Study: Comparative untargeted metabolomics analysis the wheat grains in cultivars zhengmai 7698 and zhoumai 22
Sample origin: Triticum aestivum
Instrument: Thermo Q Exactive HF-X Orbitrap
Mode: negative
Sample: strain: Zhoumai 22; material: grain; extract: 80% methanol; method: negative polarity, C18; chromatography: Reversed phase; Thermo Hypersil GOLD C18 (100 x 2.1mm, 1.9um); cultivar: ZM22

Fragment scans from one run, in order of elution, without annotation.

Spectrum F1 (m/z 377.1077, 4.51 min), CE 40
s (above 33% of base peak): 59.0131 64.9832 109.1285 300.9788 301.0120 341.1109

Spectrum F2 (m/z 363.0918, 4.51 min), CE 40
s (above 33% of base peak): 217.8921
m (8-33%): 51.0467 73.9630 158.9800 272.1945 295.1051 300.9893 321.9111 326.3529

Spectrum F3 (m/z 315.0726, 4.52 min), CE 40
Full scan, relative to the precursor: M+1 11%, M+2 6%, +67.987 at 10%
s (above 33% of base peak): 108.0205 152.0107 315.0724
m (8-33%): 109.0285 153.0185 300.9771
w (below 8%): 51.9972 86.1206 94.8693 139.8143 290.1476

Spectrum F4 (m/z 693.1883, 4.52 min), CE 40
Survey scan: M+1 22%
s (above 33% of base peak): 151.9012 300.9653 301.0014 310.9857 489.3787

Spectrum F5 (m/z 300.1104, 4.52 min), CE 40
s (above 33% of base peak): 187.9429 215.2593 231.9334 300.1125

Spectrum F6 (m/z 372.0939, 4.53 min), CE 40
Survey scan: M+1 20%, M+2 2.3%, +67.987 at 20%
s (above 33% of base peak): 122.0237 249.0619 372.0938
m (8-33%): 59.0129 71.0133 75.0079 85.0289 99.0087 113.0245 300.9685 301.0106
w (below 8%): 95.0133 112.1128 124.0592 170.8857 219.8337

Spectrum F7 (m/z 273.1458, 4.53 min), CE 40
s (above 33% of base peak): 215.5596
m (8-33%): 53.9287 62.3965 74.4603 181.9881 185.9225 234.5785

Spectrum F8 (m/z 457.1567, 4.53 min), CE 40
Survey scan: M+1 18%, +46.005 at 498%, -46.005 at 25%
s (above 33% of base peak): 300.9849
m (8-33%): 174.9580 175.8060 457.1612

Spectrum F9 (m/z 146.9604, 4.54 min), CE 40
s (above 33% of base peak): 50.0651 53.0158 55.5859 62.4012 69.5310 133.4696

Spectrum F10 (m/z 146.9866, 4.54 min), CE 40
s (above 33% of base peak): 51.2329 52.5584 58.4321 62.4088 63.2898 63.5416 66.1552 78.8246 81.6396 86.2736 87.0264

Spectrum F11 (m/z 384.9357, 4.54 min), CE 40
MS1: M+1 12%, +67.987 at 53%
s (above 33% of base peak): 112.9845 215.1990 215.2254
m (8-33%): 58.9411 92.9193 135.0313 180.9752 300.9741

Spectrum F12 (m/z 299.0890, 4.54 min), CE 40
s (above 33% of base peak): 217.9550
m (8-33%): 93.0337 252.8981 299.0899

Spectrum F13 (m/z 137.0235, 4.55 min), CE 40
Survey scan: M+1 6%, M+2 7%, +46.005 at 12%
s (above 33% of base peak): 57.7684 60.7385 62.3770 92.0555 92.3562 94.7638 94.8080

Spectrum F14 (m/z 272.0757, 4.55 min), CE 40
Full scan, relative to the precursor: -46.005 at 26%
s (above 33% of base peak): 87.8821 105.0653 226.0065 243.8659

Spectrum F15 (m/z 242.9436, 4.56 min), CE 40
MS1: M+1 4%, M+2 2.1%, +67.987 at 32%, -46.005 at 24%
s (above 33% of base peak): 146.9603 174.9555
m (8-33%): 87.0077 118.9652

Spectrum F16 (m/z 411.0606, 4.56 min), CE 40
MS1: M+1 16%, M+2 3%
s (above 33% of base peak): 96.9590 411.0605
m (8-33%): 241.0025
w (below 8%): 56.9331 111.1022 132.8373 138.9710 207.9758 217.7538 300.9815 301.0138

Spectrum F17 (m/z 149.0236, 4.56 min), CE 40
s (above 33% of base peak): 58.8250 62.4615 67.2499 70.2955 120.0506 129.4574 130.2837 147.2585

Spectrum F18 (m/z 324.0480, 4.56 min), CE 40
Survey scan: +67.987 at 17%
s (above 33% of base peak): 150.0424 266.0920 291.9874 300.9919 324.0520
m (8-33%): 75.0208 77.0782

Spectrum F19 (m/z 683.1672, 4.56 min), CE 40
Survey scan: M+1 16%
s (above 33% of base peak): 215.9763
m (8-33%): 57.0139 300.9751 301.0085 511.3810

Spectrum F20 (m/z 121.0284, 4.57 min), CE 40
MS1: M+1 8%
s (above 33% of base peak): 121.0284
m (8-33%): 62.4660
w (below 8%): 61.4479 66.7535 69.1218 70.6303 81.4955 96.6759

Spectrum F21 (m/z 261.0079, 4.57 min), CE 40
s (above 33% of base peak): 119.0504 181.0523 214.9279 220.1104 220.1364
m (8-33%): 105.8518

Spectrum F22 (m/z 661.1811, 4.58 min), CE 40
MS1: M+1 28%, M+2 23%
s (above 33% of base peak): 217.8923
m (8-33%): 50.9753 51.9354 86.0666 168.8802 300.9954

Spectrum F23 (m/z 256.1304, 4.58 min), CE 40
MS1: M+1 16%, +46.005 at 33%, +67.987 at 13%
s (above 33% of base peak): 216.0504 256.1306
m (8-33%): 51.7759 53.7044 62.3917 75.4447 84.7857 139.8111 219.8463

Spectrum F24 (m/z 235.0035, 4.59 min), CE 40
s (above 33% of base peak): 166.9250 218.7483
m (8-33%): 102.9999 115.1431 138.9297 148.0426 171.0073

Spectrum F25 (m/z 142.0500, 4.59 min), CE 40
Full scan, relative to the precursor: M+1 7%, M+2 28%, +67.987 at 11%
s (above 33% of base peak): 71.9280 137.7373

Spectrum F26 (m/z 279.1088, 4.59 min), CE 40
s (above 33% of base peak): 59.0130 71.0131 80.9602 89.0237 158.8117 159.0897 194.0038 211.0743 279.1116

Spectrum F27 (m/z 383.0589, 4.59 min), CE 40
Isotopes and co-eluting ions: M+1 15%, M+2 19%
s (above 33% of base peak): 214.9382 214.9644 301.0020
m (8-33%): 108.0217 109.0285 152.0120 252.8440 312.0087 315.0748

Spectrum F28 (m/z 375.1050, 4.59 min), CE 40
s (above 33% of base peak): 213.7668 300.9871
m (8-33%): 111.0204 151.0519 375.1086
w (below 8%): 102.9569

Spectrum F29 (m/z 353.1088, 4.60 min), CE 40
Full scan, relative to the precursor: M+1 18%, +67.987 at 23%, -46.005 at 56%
s (above 33% of base peak): 59.0128 191.0844 300.9713 301.0140 353.1119
m (8-33%): 60.9458 103.0395

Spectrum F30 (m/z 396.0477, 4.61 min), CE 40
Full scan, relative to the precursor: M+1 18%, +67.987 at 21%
s (above 33% of base peak): 213.9651 300.9844
m (8-33%): 84.0825 150.0428 213.9396 225.8972 233.9981 266.0907 316.1393 350.0460
w (below 8%): 120.1491
